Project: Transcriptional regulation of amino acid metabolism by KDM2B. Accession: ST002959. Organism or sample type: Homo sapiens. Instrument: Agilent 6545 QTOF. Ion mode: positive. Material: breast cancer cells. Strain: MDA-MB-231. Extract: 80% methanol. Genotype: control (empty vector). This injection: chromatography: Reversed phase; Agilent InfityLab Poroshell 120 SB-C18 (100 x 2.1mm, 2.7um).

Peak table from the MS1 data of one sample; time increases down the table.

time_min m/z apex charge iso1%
4.49 238.1068 5.4e5 - -
4.51 422.2486 3.3e5 - -
4.52 461.2091 1.3e6 1 20
4.52 184.0964 8.9e5 - -
4.52 492.1382 7.7e5 - -
4.52 247.1007 6.8e5 2 27
4.52 245.1171 6.7e5 - -
4.52 90.0553 4.7e5 - -
4.52 473.2088 3.9e5 1 19
4.52 439.2275 3.7e5 - -
4.52 518.2685 3.6e5 1 27
4.52 447.2142 3.4e5 - -
4.52 258.0737 2.9e5 - -
4.52 305.0548 2.8e5 - -
4.52 98.0234 2.7e5 - -
4.52 477.1748 2.3e5 1 17
4.52 472.2128 2.1e5 - -
4.52 367.1868 1.9e5 1 20
4.52 469.1955 1.7e5 - -
4.52 517.2717 1.6e5 - -
4.53 320.0430 6.6e5 1 12
4.53 493.1961 6.6e5 1 35
4.53 304.0692 3.9e5 - -
4.53 307.1856 3.6e5 1 16
4.53 309.0053 2.7e5 - -
4.53 484.2859 1.6e5 - -
4.54 290.1752 8.4e5 - -
4.56 346.1599 3.4e5 - -
4.57 189.1228 1.3e6 - -
4.58 209.1016 1.8e5 - -
4.59 254.1591 1.9e5 - -
4.60 234.1523 3.0e5 - -
4.62 273.6381 1.8e5 - -
4.64 302.1954 4.7e5 1 13
4.64 212.1486 4.1e5 - -
4.64 188.0913 2.4e5 - -
4.65 243.1333 1.1e6 1 11
4.65 240.1796 4.4e5 - -
4.66 152.1278 1.2e6 - -
4.66 180.1588 7.1e5 - -
4.66 135.1014 6.5e5 - -
4.66 449.2230 2.8e5 1 26
4.66 260.1490 1.6e5 - -
4.68 493.1954 1.1e6 1 22
4.68 247.6030 3.1e5 - -
4.69 243.6492 1.5e5 - -
4.70 222.1116 5.1e5 1 13
4.71 362.1010 2.2e5 1 14
4.71 407.1587 2.1e5 1 15
4.72 382.1963 4.4e5 1 23
4.74 194.0070 2.6e5 - -
4.76 295.0774 2.1e5 1 10
4.77 483.1202 1.9e5 1 20
4.82 146.1174 1.2e6 1 9
4.82 152.0704 1.6e5 - -
4.83 194.0480 8.4e5 - -
4.83 239.1056 4.9e5 1 10
4.83 208.0631 4.1e5 - -
4.83 231.1697 3.2e5 - -
4.86 206.1017 6.7e5 1 8
4.86 218.1384 4.1e5 - -
4.87 384.1134 2.4e5 1 17
4.87 168.0077 2.0e5 - -
4.88 203.1383 2.5e5 - -
4.89 235.1105 8.2e5 1 13
4.89 323.0902 1.6e5 - -
4.90 134.9962 8.4e5 - -
4.90 412.7103 6.1e5 2 41
4.90 239.1486 1.6e5 - -
4.93 297.1112 2.1e5 - -
4.93 229.1542 1.8e5 - -
4.94 493.1956 1.6e5 1 24
4.96 234.1332 3.1e5 - -
5.00 158.0961 2.1e5 - -
5.00 313.6838 1.9e5 2 28
5.01 135.1015 1.3e6 - -
5.01 180.1590 1.3e6 - -
5.01 260.1599 4.0e5 - -
5.01 224.1658 2.5e5 - -
5.02 111.0442 2.2e5 - -
5.04 245.0585 9.3e5 - -
5.04 290.1163 5.3e5 1 11
5.06 146.1171 4.5e5 - -
5.07 280.1284 1.5e6 1 13
5.07 202.0857 1.8e5 - -
5.08 159.1125 1.5e6 - -
5.08 197.1280 3.5e5 - -
5.10 194.1172 4.7e5 - -
5.10 243.1821 3.0e5 2 30
5.10 205.0026 1.8e5 - -
5.11 367.1491 7.5e5 1 21
5.11 318.1654 1.6e5 - -
5.12 113.0598 4.3e5 - -
5.17 129.0544 1.9e5 - -
5.17 182.1384 1.8e5 - -
5.18 165.1119 3.6e5 - -
5.18 204.1226 2.4e5 - -
5.19 304.0133 7.5e5 - -
5.19 305.0212 5.1e5 1 14
5.19 117.1022 5.0e5 - -
5.19 229.1540 2.1e5 - -
5.20 118.0652 1.4e6 - -
5.20 144.0804 1.3e6 - -
5.20 227.0782 1.3e6 1 13
5.20 250.1544 3.6e5 - -
5.20 160.0753 3.1e5 - -
5.20 143.0721 2.8e5 - -
5.20 243.0523 1.8e5 - -
5.20 258.0077 1.7e5 - -
5.20 142.0650 1.7e5 - -
5.21 289.0487 5.6e5 - -
5.21 203.0813 4.1e5 - -
5.21 200.0914 3.9e5 - -
5.21 336.0397 2.4e5 1 13
5.21 237.0867 2.2e5 - -
5.21 221.0916 2.2e5 - -
5.23 295.1648 5.1e5 - -
5.23 223.1073 3.2e5 - -
5.23 288.1950 3.2e5 - -
5.23 326.2069 1.7e5 - -
5.23 152.0703 1.6e5 - -
5.24 158.0835 4.4e5 - -
5.25 218.1381 3.6e5 - -
5.25 162.9914 2.8e5 - -
5.27 231.1697 6.7e5 - -
5.28 338.2040 9.9e5 3 56
5.28 506.8041 3.6e5 2 47
5.31 127.0388 5.6e5 - -
5.31 428.7471 2.4e5 2 46
5.32 136.9894 1.0e6 - -
5.32 229.1174 3.4e5 - -
5.33 264.1433 2.8e5 - -
5.33 149.9971 1.6e5 - -
5.34 274.1750 6.8e5 1 12
5.34 347.1912 3.5e5 1 15
5.37 307.1317 2.3e5 1 22
5.39 150.0581 4.1e5 - -
5.39 190.0529 3.7e5 - -
5.39 270.1677 2.7e5 2 28
5.42 166.9845 4.4e5 - -
5.43 324.0926 1.4e6 1 11
5.43 136.0617 1.3e6 - -
5.43 356.1185 2.4e5 1 12
5.43 342.1030 1.5e5 1 15
5.44 281.1127 1.4e6 1 13
5.44 338.1084 5.4e5 1 13
5.44 323.0961 3.3e5 - -
5.44 109.1013 1.6e5 - -
5.45 296.0806 1.6e6 1 10
5.45 413.2018 2.8e5 - -
5.45 310.1488 2.3e5 - -
5.45 340.0873 2.2e5 - -
5.45 181.0283 1.6e5 - -
5.46 293.1131 1.7e5 - -
5.48 152.1278 3.9e5 - -
5.48 180.1588 3.1e5 - -
5.50 192.0650 8.1e5 - -
5.50 383.1494 2.8e5 - -
5.51 277.1178 4.7e5 - -
5.52 86.0605 3.2e5 - -
5.52 229.1543 2.6e5 - -
5.54 270.1539 2.5e5 - -
5.54 177.9803 2.0e5 - -
5.56 268.1032 2.5e5 - -
5.57 256.1746 1.4e6 1 11
5.57 239.1485 1.3e6 1 11
5.57 284.2057 3.5e5 1 16
5.57 875.7563 3.5e5 - -
5.57 1094.1906 2.9e5 2 76
5.57 875.5554 2.4e5 - -
5.57 875.9578 2.1e5 - -
5.57 332.1802 1.8e5 - -
5.62 262.1644 2.0e5 - -
5.63 258.6621 1.5e6 2 28
5.63 160.0425 1.4e6 - -
5.63 377.1845 1.3e6 1 15
5.63 393.1798 9.4e5 1 16
5.63 195.0795 2.3e5 - -
5.63 204.1013 1.9e5 2 20
5.63 250.1278 1.6e5 - -
5.64 178.0528 5.9e5 - -
5.66 407.7381 1.5e5 2 42
5.70 279.1363 1.2e6 1 12
5.70 263.1417 3.6e5 - -
5.70 293.1523 2.4e5 1 25
5.70 191.9714 1.6e5 - -
5.72 486.7486 2.4e5 2 51
5.72 254.1019 2.3e5 - -
5.75 173.0284 1.2e6 - -
5.78 527.1799 6.7e5 1 24
5.78 269.0947 4.4e5 1 13
5.79 264.0934 6.9e5 2 24
5.79 232.1538 2.4e5 - -
5.80 295.1645 2.4e5 1 18
5.80 216.1227 2.0e5 - -
5.84 103.1313 1.6e5 - -
5.85 421.2544 2.7e5 1 23
5.87 247.0740 1.5e6 - -
5.87 190.1070 5.0e5 - -
5.87 120.0808 4.2e5 - -
5.87 158.0960 1.9e5 - -
5.88 157.1332 1.5e6 - -
5.89 160.1328 8.3e5 - -
5.89 147.1012 2.0e5 - -
5.91 129.0909 7.7e5 - -
5.91 149.9971 1.9e5 - -
5.91 524.9573 1.7e5 3 64
5.92 419.1974 4.4e5 2 48
5.92 264.1434 2.9e5 1 10
5.92 277.1180 2.3e5 - -
5.93 333.1545 2.8e5 - -
5.94 246.1693 6.9e5 - -
5.94 302.1594 2.1e5 1 19
5.95 185.9735 3.7e5 - -
5.95 168.9800 1.8e5 - -
5.95 155.0700 1.5e5 - -
5.96 120.0655 1.9e5 - -
5.99 527.1800 9.0e5 1 25
5.99 264.0934 8.4e5 2 25
6.00 601.3344 3.1e5 1 32
6.00 238.0736 2.6e5 - -
6.00 143.1063 2.6e5 - -
6.00 252.0893 1.9e5 - -
6.00 181.0381 1.8e5 - -
6.00 301.1704 1.6e5 2 38
6.02 217.0964 7.1e5 - -
6.04 105.0337 1.1e6 - -
6.04 225.1229 5.2e5 1 15
6.04 457.2532 2.2e5 2 53
6.05 250.6811 1.8e5 2 27
6.05 265.1538 1.5e5 - -
6.06 470.6165 2.4e5 3 77
6.08 644.3361 3.7e5 1 34
6.08 264.1433 2.8e5 - -
6.08 292.1746 2.8e5 1 16
6.08 248.0334 1.7e5 - -
6.10 103.0868 4.8e5 - -
6.11 247.0738 6.8e5 - -
6.12 167.1175 2.8e5 - -
6.17 354.1745 2.1e5 1 14
6.18 116.0706 1.3e6 - -
6.18 533.7793 7.9e5 2 59
6.18 194.0070 3.2e5 - -
6.18 424.1700 2.9e5 1 17
6.18 167.1063 1.7e5 - -
6.19 172.0057 7.1e5 - -
6.20 254.1019 7.3e5 1 13
6.20 338.1702 4.4e5 1 18
6.23 413.1404 1.7e5 1 19
6.24 252.1225 2.2e5 - -
6.25 260.1489 2.8e5 - -
6.25 83.0860 2.2e5 - -
6.25 213.1117 1.7e5 - -
6.27 329.1492 3.5e5 1 23
6.27 221.5765 3.4e5 2 27
6.29 295.1284 1.0e6 - -
6.29 314.1797 2.5e5 1 12
6.31 283.1746 5.2e5 1 11
6.31 235.1797 4.9e5 - -
6.31 466.2663 2.4e5 2 43
6.31 328.2321 2.3e5 - -
6.31 466.5181 2.3e5 - -
6.31 230.1381 2.1e5 - -
6.31 358.1957 1.8e5 1 18
6.31 274.1642 1.7e5 - -
6.32 245.1851 2.2e5 - -
6.32 185.0805 1.9e5 - -
6.37 263.1416 6.3e5 - -
6.37 261.1260 4.2e5 - -
6.37 520.2378 2.5e5 2 42
6.37 614.3334 2.1e5 3 89
6.37 289.1383 1.8e5 - -
6.38 293.1525 2.5e5 - -
6.40 304.1911 1.4e6 - -
6.40 259.1333 9.5e5 - -
6.40 256.1145 7.4e5 1 11
6.40 104.0708 6.6e5 - -
6.40 202.1070 6.2e5 - -
6.40 216.1225 4.5e5 - -
6.40 321.2015 3.1e5 - -
6.40 333.0494 3.0e5 - -
6.40 318.0851 2.2e5 - -
6.40 198.1122 1.9e5 - -
6.40 232.1178 1.6e5 - -
6.42 349.1941 3.7e5 2 34
6.42 158.0121 2.0e5 - -
6.44 409.2079 1.3e6 1 21
6.44 786.1640 4.2e5 1 33
6.50 364.7017 7.9e5 2 41
6.51 701.3339 5.0e5 2 70
6.52 295.6677 1.7e5 2 42
6.54 341.1162 3.9e5 1 17
6.54 91.0393 3.2e5 - -
6.57 661.9990 1.9e5 3 84
6.61 260.1489 3.3e5 - -
6.61 180.1014 1.8e5 - -
6.62 251.6647 1.5e6 2 26
6.62 235.1797 5.7e5 1 17
6.62 502.3225 4.5e5 1 25
6.63 392.1815 8.3e5 1 22
6.63 332.2061 4.7e5 1 20
6.65 528.0368 3.6e5 2 70
6.65 313.1206 2.3e5 - -
6.65 311.1267 2.2e5 - -
6.67 528.2878 3.7e5 - -
6.67 703.7142 2.8e5 3 105
6.68 632.7984 5.4e5 2 61
6.69 91.0546 4.1e5 1 8
6.70 301.1866 1.0e6 2 29
6.70 663.3857 4.5e5 2 59
6.70 332.4462 1.9e5 - -
6.71 287.0799 8.7e5 - -
6.71 332.1375 3.8e5 - -
6.71 125.0388 2.1e5 - -
6.73 149.1169 4.0e5 - -
6.74 190.1069 1.2e6 - -
6.75 276.1437 3.0e5 - -
6.75 144.1016 2.7e5 - -
6.75 415.2290 2.3e5 - -
6.77 169.0855 3.9e5 - -
6.79 109.0649 1.8e5 - -
6.81 97.1014 3.9e5 - -
6.82 682.3303 5.2e5 2 78
6.82 111.0806 3.4e5 - -
6.82 153.0907 2.6e5 - -
6.83 220.1174 1.1e6 1 9
6.83 320.2057 2.7e5 - -
6.83 216.1590 2.3e5 - -
6.83 158.0121 2.1e5 - -
6.83 396.2425 1.6e5 3 39
6.85 311.1268 1.8e5 - -
6.85 529.2959 1.5e5 1 31
6.87 332.2062 4.0e5 1 19
6.87 158.0961 2.3e5 - -
6.89 159.1126 1.5e6 1 9
6.89 290.1592 1.2e6 1 15
6.89 304.1745 5.5e5 1 17
6.89 358.2063 3.2e5 1 18
6.89 202.0530 1.5e5 - -
6.90 457.1119 7.8e5 1 18
6.90 327.2011 5.8e5 - -
6.90 372.2587 3.0e5 1 17
6.90 197.0061 1.9e5 - -
6.92 489.2714 2.1e5 2 48
6.93 97.0650 2.9e5 - -
6.94 194.0071 2.9e5 - -
6.95 262.1644 6.5e5 1 14
6.96 280.1750 2.0e5 - -
6.98 219.1125 1.1e6 - -
6.98 243.1333 4.1e5 - -
6.98 248.1484 3.5e5 1 13
6.98 202.0857 2.9e5 - -
6.98 217.1064 2.3e5 - -
6.99 194.1749 9.0e5 - -
6.99 166.1434 5.6e5 - -
6.99 131.1065 2.6e5 - -
7.00 95.0859 5.8e5 - -
7.00 799.6630 5.7e5 1 12
7.00 639.9337 4.9e5 - -
7.00 640.1332 4.5e5 - -
7.00 276.1798 3.7e5 - -
7.00 799.4122 3.1e5 2 149
7.00 640.3331 3.0e5 - -
7.00 639.7316 2.8e5 1 18
7.00 800.1659 2.6e5 - -
7.00 533.4457 2.0e5 3 63
7.00 185.0807 1.8e5 - -
7.01 271.1760 3.2e5 2 24
7.01 383.5569 2.6e5 3 52
7.02 381.2043 3.2e5 2 35
7.04 450.7599 3.8e5 2 58
7.04 180.0803 2.9e5 - -
7.06 232.1538 3.5e5 1 11
7.07 166.0860 2.6e5 - -
7.07 178.0857 2.2e5 - -
7.07 421.1742 1.5e5 1 21
7.08 353.6804 4.8e5 2 37
7.08 423.2518 3.0e5 2 35
7.12 192.1014 5.7e5 1 14
7.12 387.2599 2.0e5 - -
7.12 472.2752 2.0e5 1 30
7.13 507.2107 1.8e5 1 22
7.13 307.1318 1.6e5 - -
7.14 149.1171 8.8e5 1 7
7.14 766.8538 6.5e5 2 80
7.14 240.0861 2.4e5 - -
7.14 531.3082 1.8e5 2 45
7.15 302.2067 9.1e5 1 13
7.15 200.2006 1.6e5 - -
7.17 350.0837 2.5e5 1 11
7.17 152.0704 1.8e5 - -
7.17 951.4872 1.5e5 - -
7.18 301.1866 9.8e5 2 30
7.18 721.3552 1.9e5 2 84
7.18 345.1112 1.8e5 - -
7.18 601.3660 1.6e5 1 29
7.18 531.9905 1.5e5 3 95
7.19 380.1843 2.4e5 1 14
7.20 278.1589 3.4e5 - -
7.20 364.1880 3.1e5 1 15
